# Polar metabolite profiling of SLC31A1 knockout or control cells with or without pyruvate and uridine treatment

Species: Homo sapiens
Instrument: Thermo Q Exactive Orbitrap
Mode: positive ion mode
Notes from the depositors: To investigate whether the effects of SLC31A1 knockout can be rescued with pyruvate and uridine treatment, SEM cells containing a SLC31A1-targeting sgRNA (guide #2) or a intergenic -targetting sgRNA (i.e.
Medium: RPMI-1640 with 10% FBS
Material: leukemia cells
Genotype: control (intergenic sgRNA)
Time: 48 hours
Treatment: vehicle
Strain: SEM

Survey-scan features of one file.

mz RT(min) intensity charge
171.149 0.66 7.5e5 -
171.149 1.02 7.1e5 -
171.149 1.23 7.0e5 -
838.550 1.49 8.5e5 1
812.539 1.49 5.7e5 1
904.585 1.51 3.2e6 1
790.554 1.51 1.9e6 1
902.388 1.51 1.1e6 1
627.530 1.51 9.5e5 1
836.535 1.51 7.9e5 1
902.570 1.51 7.1e5 1
840.565 1.51 5.8e5 1
788.538 1.51 5.8e5 1
887.557 1.51 4.9e5 1
885.360 1.51 4.8e5 1
762.521 1.51 4.6e5 1
918.367 1.51 4.5e5 1
84.507 1.54 7.5e5 -
674.280 1.54 5.9e5 1
538.520 1.54 5.0e5 1
663.451 1.54 4.5e5 -
391.283 1.56 2.3e6 1
750.533 1.56 1.2e6 1
474.008 1.56 1.0e6 1
90.065 1.56 5.0e5 -
680.473 1.56 5.0e5 1
778.566 1.56 4.9e5 1
442.036 1.56 4.9e5 -
748.517 1.56 4.8e5 -
808.579 1.58 1.5e7 1
782.562 1.58 1.1e7 1
834.596 1.58 5.6e6 1
768.545 1.58 4.5e6 1
836.605 1.58 4.5e6 1
832.580 1.58 4.3e6 1
806.563 1.58 4.1e6 1
768.582 1.58 3.0e6 1
752.550 1.58 2.4e6 1
766.529 1.58 2.1e6 1
724.522 1.58 2.0e6 1
744.550 1.58 1.8e6 1
780.545 1.58 1.3e6 1
792.583 1.58 1.3e6 1
794.562 1.58 9.9e5 1
718.533 1.58 9.8e5 1
792.547 1.58 9.3e5 1
858.591 1.58 8.7e5 1
149.023 1.58 8.5e5 -
796.577 1.58 8.4e5 1
860.607 1.58 7.9e5 1
830.565 1.58 7.8e5 1
800.609 1.58 7.0e5 1
89.842 1.58 6.9e5 -
700.566 1.58 6.7e5 1
854.561 1.58 5.7e5 1
818.600 1.58 5.6e5 1
822.630 1.58 5.2e5 1
86.951 1.58 5.0e5 -
312.325 1.58 4.9e5 1
740.518 1.58 4.6e5 1
760.576 1.61 3.9e7 1
786.593 1.61 2.8e7 1
732.549 1.61 2.0e7 1
393.285 1.61 1.7e7 1
810.594 1.61 1.6e7 1
758.561 1.61 1.4e7 1
376.258 1.61 9.1e6 1
784.577 1.61 7.7e6 1
706.532 1.61 3.5e6 1
434.311 1.61 3.4e6 1
794.599 1.61 3.3e6 1
796.614 1.61 3.2e6 1
746.565 1.61 3.1e6 1
730.534 1.61 2.2e6 1
772.577 1.61 2.1e6 1
163.075 1.61 2.0e6 1
84.508 1.61 2.0e6 -
756.545 1.61 1.5e6 1
87.399 1.61 1.4e6 -
744.586 1.61 1.3e6 1
766.566 1.61 1.3e6 1
399.249 1.61 1.2e6 1
704.518 1.61 1.1e6 1
820.615 1.61 9.9e5 1
81.394 1.61 9.5e5 -
856.576 1.61 9.0e5 1
775.596 1.61 7.8e5 -
352.159 1.61 7.7e5 -
716.553 1.61 7.3e5 1
87.510 1.61 6.8e5 -
84.284 1.61 6.6e5 -
421.316 1.61 6.0e5 -
798.592 1.61 5.3e5 1
692.552 1.61 5.1e5 -
720.547 1.61 4.7e5 1
149.060 1.63 9.0e6 1
332.148 1.63 2.9e6 1
718.569 1.63 2.4e6 1
84.620 1.63 8.9e5 -
184.073 1.63 7.4e5 -
343.152 1.63 7.3e5 1
360.179 1.63 6.3e5 1
118.065 1.63 5.2e5 -
315.122 1.66 3.3e6 1
311.185 1.66 1.7e6 1
862.619 1.66 6.4e5 -
171.138 1.66 6.1e5 -
530.288 1.68 6.5e5 1
708.538 1.68 4.5e5 -
703.569 1.71 9.3e6 1
774.592 1.71 1.6e6 -
701.552 1.71 1.1e6 1
720.583 1.71 5.9e5 -
675.536 1.71 5.0e5 1
746.602 1.73 2.8e6 -
790.615 1.73 1.7e6 -
309.226 1.76 6.4e5 -
524.371 1.78 1.6e6 1
522.355 1.80 4.8e5 1
788.608 1.83 1.3e7 1
747.605 1.83 1.2e6 -
251.185 1.83 8.3e5 1
772.613 1.83 8.0e5 -
496.339 1.83 7.1e5 1
87.623 1.83 5.0e5 -
176.070 1.90 9.2e5 1
228.195 1.93 2.0e6 1
264.078 1.95 6.8e5 1
160.043 1.98 1.7e6 1
335.105 2.00 2.3e6 1
226.180 2.08 2.7e6 1
459.067 2.08 1.8e6 1
244.190 2.08 1.7e6 1
212.164 2.18 4.9e5 -
344.226 2.18 4.7e5 1
249.134 2.20 7.5e5 1
184.060 2.23 8.0e5 -
300.201 2.23 5.3e5 -
222.031 2.23 5.1e5 -
445.051 2.23 4.3e5 1
192.159 2.28 2.5e6 1
238.082 2.28 2.2e6 1
239.149 2.28 1.8e6 1
84.508 2.28 8.9e5 -
774.629 2.28 7.6e5 1
813.678 2.28 7.1e5 1
256.175 2.28 5.2e5 -
87.623 2.28 5.1e5 -
239.066 2.30 7.8e6 1
348.063 2.30 1.7e6 1
404.074 2.30 7.9e5 -
195.123 2.38 2.6e6 1
121.076 2.40 1.7e6 -
138.091 2.50 6.4e5 1
151.096 2.60 9.8e5 1
325.102 2.60 6.0e5 1
366.074 2.63 2.5e6 1
351.081 2.63 4.7e5 1
124.063 2.65 9.8e5 1
323.086 2.65 9.7e5 1
279.097 2.65 5.6e5 1
251.102 2.70 5.0e5 1
417.019 2.73 8.5e5 1
167.081 2.75 2.2e7 1
149.071 2.75 4.4e6 1
190.097 2.75 2.3e6 1
102.055 2.75 2.2e6 1
183.076 2.75 1.6e6 1
144.982 2.75 1.2e6 -
201.087 2.75 8.4e5 -
114.091 2.75 4.5e5 -
169.097 2.78 1.3e6 1
155.081 2.80 1.7e6 1
256.093 2.80 1.6e6 1
200.055 2.83 4.7e5 -
123.055 2.85 1.1e6 1
304.299 2.90 4.5e5 -
313.102 2.98 8.5e5 1
125.071 2.98 6.6e5 -
297.107 2.98 4.7e5 1
166.097 3.07 2.6e7 1
594.040 3.07 9.6e5 1
466.906 3.10 1.5e6 1
873.914 3.12 1.8e6 1
878.870 3.12 1.1e6 1
137.071 3.17 1.6e6 1
139.087 3.17 1.0e6 1
185.092 3.20 5.8e7 1
450.932 3.20 3.8e6 1
289.091 3.20 3.4e6 1
127.039 3.20 2.8e6 1
290.086 3.20 1.1e6 1
186.076 3.20 6.7e5 -
101.071 3.22 1.8e6 1
201.087 3.22 7.0e5 1
477.949 3.25 1.4e6 1
170.081 3.27 1.7e6 1
410.939 3.27 5.6e5 -
195.076 3.32 9.2e5 1
359.107 3.32 9.1e5 1
